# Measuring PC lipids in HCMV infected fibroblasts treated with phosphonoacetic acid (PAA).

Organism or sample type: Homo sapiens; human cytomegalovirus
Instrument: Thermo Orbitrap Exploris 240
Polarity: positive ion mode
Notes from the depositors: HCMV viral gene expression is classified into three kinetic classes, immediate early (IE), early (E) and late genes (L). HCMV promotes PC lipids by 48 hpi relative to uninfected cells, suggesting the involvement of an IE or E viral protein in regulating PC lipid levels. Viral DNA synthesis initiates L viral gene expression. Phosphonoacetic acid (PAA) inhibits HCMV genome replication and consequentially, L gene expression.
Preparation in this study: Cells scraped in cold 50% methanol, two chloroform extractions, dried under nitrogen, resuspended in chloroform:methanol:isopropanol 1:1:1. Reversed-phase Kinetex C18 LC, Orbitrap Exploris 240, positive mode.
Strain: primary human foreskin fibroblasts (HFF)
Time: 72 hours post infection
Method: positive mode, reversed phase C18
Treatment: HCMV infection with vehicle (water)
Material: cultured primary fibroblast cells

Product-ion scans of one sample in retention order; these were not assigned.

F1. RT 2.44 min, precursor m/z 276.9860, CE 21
57.0696|10,74.9528|10,140.9424|10,205.8822|12,221.1174|20,234.1861|12,235.1691|30,262.9705|32,276.9860|100

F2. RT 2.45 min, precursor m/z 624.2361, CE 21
76.9014|18,80.9480|18,203.0851|100,221.0849|63,225.0438|27,239.0942|23,295.1025|32,511.5666|23,564.5120|20,596.9925|18,607.2102|30,624.2374|68

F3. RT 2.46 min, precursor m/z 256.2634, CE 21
80.9478|1,88.0757|1,194.0093|4,203.0853|2,256.2633|100

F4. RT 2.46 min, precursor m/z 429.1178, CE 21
143.8673|1,173.8240|2,175.1817|2,177.0171|1,193.0495|3,197.1653|1,296.8741|1,341.0175|2,341.0648|2,359.0296|5,385.0916|17,429.1181|100

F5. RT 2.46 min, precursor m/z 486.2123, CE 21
61.9874|80,120.8946|85,135.8598|75,165.1256|88,408.7850|100,462.2058|75,471.7951|100

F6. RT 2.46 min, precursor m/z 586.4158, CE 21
87.0441|70,119.1079|22,164.7953|20,191.1517|19,213.1583|21,256.8229|18,481.7318|21,569.3708|24,586.4111|100

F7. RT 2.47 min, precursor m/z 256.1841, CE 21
80.9479|3,194.0094|10,256.1841|100

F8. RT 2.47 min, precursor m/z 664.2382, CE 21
80.0126|21,88.1120|100,113.8431|21,398.2119|20,458.7959|21,474.3366|21,517.8388|25,552.3313|25,594.1210|20

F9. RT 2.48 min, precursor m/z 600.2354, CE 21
88.1119|81,101.0597|100,203.1119|64,210.8037|63,287.0254|68,329.6802|61,340.1936|64,450.1514|67

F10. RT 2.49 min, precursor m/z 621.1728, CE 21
82.0004|18,149.0231|52,150.1205|15,160.1547|16,177.8904|17,193.0498|71,203.0850|84,262.9418|19,340.8152|15,379.0234|14,386.0797|14,577.1353|100,587.2626|16

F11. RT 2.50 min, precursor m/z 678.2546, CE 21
75.9767|8,102.1277|100,135.9959|8,203.0857|46,245.0596|10,544.3633|9,678.2578|14

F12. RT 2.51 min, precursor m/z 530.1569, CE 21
73.9329|22,157.1201|24,178.9188|20,182.9838|19,185.7805|20,203.0854|100,227.1554|23,384.8078|24

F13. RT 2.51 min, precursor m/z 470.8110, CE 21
109.1055|18,139.1559|21,165.0427|20,165.0516|20,203.0850|100,226.9783|25,262.9877|18,393.4722|22

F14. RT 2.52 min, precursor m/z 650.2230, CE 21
74.0964|84,148.0466|14,203.0852|100,283.6973|13,340.7281|13

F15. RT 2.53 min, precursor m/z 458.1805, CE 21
52.5873|14,188.6552|13,190.0471|13,203.0852|100,419.5316|15

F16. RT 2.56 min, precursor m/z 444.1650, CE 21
80.9478|94,107.0780|79,112.1111|85,183.0861|75,194.1224|75,357.8683|79,405.3367|100,437.1106|86

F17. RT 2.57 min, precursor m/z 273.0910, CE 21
273.0909|100,273.1670|1,273.1851|1

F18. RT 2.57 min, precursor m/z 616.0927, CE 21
67.0818|11,94.9686|13,117.0910|100,175.1325|61,233.1749|22,261.3208|12,303.2392|12,303.2614|13,475.3925|14,557.1638|18,599.4366|41,616.0978|57

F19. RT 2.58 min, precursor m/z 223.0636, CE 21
67.0406|4,85.9690|4,111.9200|4,149.0235|9,164.9205|6,202.0898|7,207.0325|8,207.1951|4,223.0635|100

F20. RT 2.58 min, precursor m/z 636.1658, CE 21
68.9982|100,96.9381|88,141.8937|89,485.0063|89,627.4662|92

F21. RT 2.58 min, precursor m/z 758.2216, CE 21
149.0445|6,167.0554|4,221.0840|6,239.0947|4,281.0507|14,299.0616|31,337.9689|2,341.0175|7,344.9774|2,355.0701|12,359.0292|15,415.0361|9,429.0881|11,464.2841|3,475.0038|3,503.1073|11,552.9424|2,758.2209|100

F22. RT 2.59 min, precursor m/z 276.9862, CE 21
221.1170|39,232.9589|22,234.1855|25,235.1700|43,260.1868|19,262.9706|35,276.9857|100

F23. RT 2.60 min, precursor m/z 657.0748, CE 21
74.9688|5,80.9478|100,89.0144|4,106.1313|4,203.0852|33,257.0406|5,522.3832|5,545.6008|5,599.1152|17,657.0738|72

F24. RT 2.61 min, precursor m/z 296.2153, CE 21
69.0712|5,69.0747|5,70.9565|5,123.8688|7,125.1073|15,203.0855|37,207.1857|45,283.2994|6,296.2155|100

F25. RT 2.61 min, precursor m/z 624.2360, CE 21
84.0759|14,203.0854|100,221.0843|41,295.1025|17,299.0598|15,369.1219|16,624.2328|35

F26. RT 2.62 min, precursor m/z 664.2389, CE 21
70.9036|48,70.9310|47,83.0429|51,88.1122|100,90.0048|51,141.1153|49,364.7576|49,373.2815|46,458.5467|45

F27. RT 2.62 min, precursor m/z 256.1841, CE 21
80.9479|4,194.0094|11,256.1843|100

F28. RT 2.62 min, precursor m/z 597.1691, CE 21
122.1062|9,125.0860|10,184.1789|9,361.2236|9,426.0726|9,580.1428|100,597.1690|47

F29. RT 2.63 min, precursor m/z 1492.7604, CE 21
203.0854|100,599.1141|26,648.6515|20,729.3381|20,768.6616|20,832.8718|25,1029.8690|23,1192.8134|20

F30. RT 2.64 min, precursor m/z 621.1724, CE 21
149.0233|31,193.0495|65,202.0898|54,494.1807|34,577.1339|100

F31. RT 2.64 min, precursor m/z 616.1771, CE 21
117.0910|20,175.1331|11,233.1752|5,245.1777|4,290.9185|3,293.9244|4,599.4365|10,616.1760|100

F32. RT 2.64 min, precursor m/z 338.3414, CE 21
113.9994|9,191.1644|10,263.0724|9,279.2850|9,336.1899|9,338.3417|100

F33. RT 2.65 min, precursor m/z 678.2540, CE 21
85.0246|15,102.1276|95,102.6213|15,111.2923|15,203.0860|100,417.5679|15

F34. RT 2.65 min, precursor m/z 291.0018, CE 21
62.0405|15,74.0427|13,97.9704|14,165.0908|19,203.0859|69,214.9617|14,221.1538|32,260.9910|18,276.9861|47,291.0023|100

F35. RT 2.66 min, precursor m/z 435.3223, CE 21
69.9295|81,84.9508|100,142.0370|95,278.9130|84,352.0701|79,426.2674|77

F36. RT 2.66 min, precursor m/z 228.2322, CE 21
193.1587|8,228.2321|100

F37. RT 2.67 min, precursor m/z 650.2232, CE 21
68.9262|26,74.0965|100,87.9506|26,102.8932|28,251.1900|29,570.6054|27

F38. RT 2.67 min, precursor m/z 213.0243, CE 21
112.0776|5,171.0146|6,183.0143|21,201.0246|100,202.0897|5,203.0834|19,213.0246|10

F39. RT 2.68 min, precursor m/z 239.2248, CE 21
89.0597|19,102.1276|100,132.0889|8

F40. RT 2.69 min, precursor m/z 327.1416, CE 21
87.0080|15,156.0050|18,327.1406|100

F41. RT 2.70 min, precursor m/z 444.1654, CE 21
50.2101|95,70.0607|100,71.5087|91,98.9795|100,128.8250|83,207.6749|95

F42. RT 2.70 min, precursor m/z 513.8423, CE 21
71.0704|96,78.0435|80,122.0728|80,132.9193|93,220.9412|91,256.9908|80,277.0855|95,408.8639|100

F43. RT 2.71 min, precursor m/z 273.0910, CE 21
273.0909|100,273.1851|1,273.2588|1

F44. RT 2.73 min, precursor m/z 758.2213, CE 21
149.0446|9,167.0551|3,203.0850|13,221.0844|9,225.0427|4,239.0947|7,281.0518|13,299.0619|28,341.0175|5,344.9766|3,355.0710|14,359.0284|14,415.0353|12,429.0881|12,475.0043|2,503.1064|13,684.9838|2,758.2215|100

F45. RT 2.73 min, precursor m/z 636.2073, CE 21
69.0949|84,122.6229|79,125.3413|79,127.6677|85,148.5879|89,151.8356|84,154.5402|85,157.3777|78,216.5239|100,250.1696|94,287.6252|81

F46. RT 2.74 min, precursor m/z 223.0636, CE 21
51.0716|4,84.9798|5,108.0115|4,125.9262|4,149.0233|11,156.0890|4,201.9092|5,203.0854|5,207.0323|9,223.0636|100

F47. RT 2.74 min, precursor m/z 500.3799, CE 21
86.0912|50,112.1381|49,119.1620|59,171.1559|51,203.0856|100,456.0285|53,483.3523|73,500.3777|63

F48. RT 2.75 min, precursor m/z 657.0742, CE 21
79.0897|7,80.9479|92,155.0620|6,402.7368|7,599.1157|12,622.5609|7,625.0408|8,657.0750|100

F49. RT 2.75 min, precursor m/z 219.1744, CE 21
66.0734|4,73.9810|4,93.9497|4,157.9062|4,169.8682|4,219.1742|100

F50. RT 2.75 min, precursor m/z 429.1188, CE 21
50.0095|6,98.9840|9,196.7766|7,207.1063|7,240.8303|7,341.0186|9,359.0285|24,385.0925|13,404.7579|7,429.1188|100

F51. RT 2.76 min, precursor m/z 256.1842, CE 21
80.9477|3,88.0757|4,194.0091|14,256.1840|100

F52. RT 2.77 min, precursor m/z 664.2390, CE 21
88.1121|100,96.8545|69,136.0576|74,205.7855|72,410.1292|71,474.0201|67

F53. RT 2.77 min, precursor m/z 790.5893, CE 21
117.0910|26,175.1330|15,205.9180|8,222.0714|8,225.7888|8,262.0613|8,521.3832|9,563.2875|8,725.3097|8,790.5892|100

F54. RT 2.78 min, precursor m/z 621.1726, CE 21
66.9211|8,83.9386|10,193.0504|9,203.0855|100,229.2890|10,238.9517|8,577.1353|23

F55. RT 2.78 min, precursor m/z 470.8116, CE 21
70.9110|8,203.0852|100,427.0775|9

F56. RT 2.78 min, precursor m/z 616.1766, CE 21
117.0912|8,145.1344|3,169.2144|4,288.1261|4,325.9717|4,331.3496|4,374.8249|4,392.9978|3,496.5645|4,557.1672|4,616.1757|100

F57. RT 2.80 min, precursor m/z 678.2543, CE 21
102.1278|100,186.0641|34,271.9256|37,495.7759|37,645.4938|44

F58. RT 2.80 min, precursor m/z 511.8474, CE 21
67.0925|99,74.9701|99,98.0373|90,126.1163|87,209.8470|100

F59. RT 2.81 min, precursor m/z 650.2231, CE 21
74.0965|100,180.1517|70,251.8341|72,261.7632|71,528.7172|71,559.4712|82,567.2645|70

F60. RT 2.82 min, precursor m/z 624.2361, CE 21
101.9085|25,112.1399|29,138.1294|23,295.1020|55,559.4384|26,581.1122|27,624.2354|100

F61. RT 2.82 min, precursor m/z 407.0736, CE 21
58.9313|13,89.9512|14,92.8698|15,103.9921|13,169.8622|13,191.0472|15,203.0856|68,286.9109|16,332.9581|63,407.0736|100

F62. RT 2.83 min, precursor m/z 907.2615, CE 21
163.0950|15,203.0853|100,265.0072|15,407.9083|16,613.1197|14,817.1592|20

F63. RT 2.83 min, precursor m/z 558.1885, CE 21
59.0492|30,125.1351|17,203.0853|100

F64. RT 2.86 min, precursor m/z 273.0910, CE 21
203.0853|2,273.0909|100

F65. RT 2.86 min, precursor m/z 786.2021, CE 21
124.8979|8,193.0500|50,202.0782|58,203.0849|10,229.1052|8,234.1269|11,337.3655|9,385.0946|9,394.6986|8,555.3942|8,599.1168|8,769.1768|100,786.2037|54

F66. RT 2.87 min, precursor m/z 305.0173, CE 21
111.0102|11,126.8942|14,155.1672|11,183.7897|14,202.0776|100,203.0844|21,212.2379|25,227.8541|13,237.9029|14,291.0017|42,305.0175|86

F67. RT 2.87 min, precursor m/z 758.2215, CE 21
149.0449|10,167.0553|4,202.0775|16,203.0833|3,221.0846|9,225.0426|3,239.0950|6,281.0511|15,299.0619|30,341.0186|5,355.0695|15,359.0280|17,415.0363|12,429.0877|17,470.4102|3,503.1057|10,642.8446|3,758.2213|100

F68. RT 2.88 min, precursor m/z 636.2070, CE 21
74.0608|32,95.0061|39,115.0432|38,203.0855|100,310.2798|33,331.0711|37,356.1046|39,436.4411|42,530.1208|39

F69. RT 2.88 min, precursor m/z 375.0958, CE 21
74.9342|6,203.0861|9,276.9863|47,291.0015|100,297.3283|6,309.0110|8,375.0957|65

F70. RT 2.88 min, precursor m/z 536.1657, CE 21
112.0238|29,139.1843|30,267.8978|29,299.0614|51,391.0214|34,398.9255|30,513.1047|30,536.1639|100

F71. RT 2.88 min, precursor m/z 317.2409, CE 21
55.0233|93,88.9721|94,281.2349|86,289.8253|100

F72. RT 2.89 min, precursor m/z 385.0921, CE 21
80.9478|6,119.0585|4,213.9151|3,307.6774|4,324.0528|4,341.0650|6,385.0918|100

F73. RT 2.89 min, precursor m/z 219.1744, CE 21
68.9770|4,69.9790|3,117.1032|4,219.1738|100

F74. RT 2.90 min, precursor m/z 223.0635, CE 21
149.0228|12,182.9761|5,194.0051|5,223.0635|100
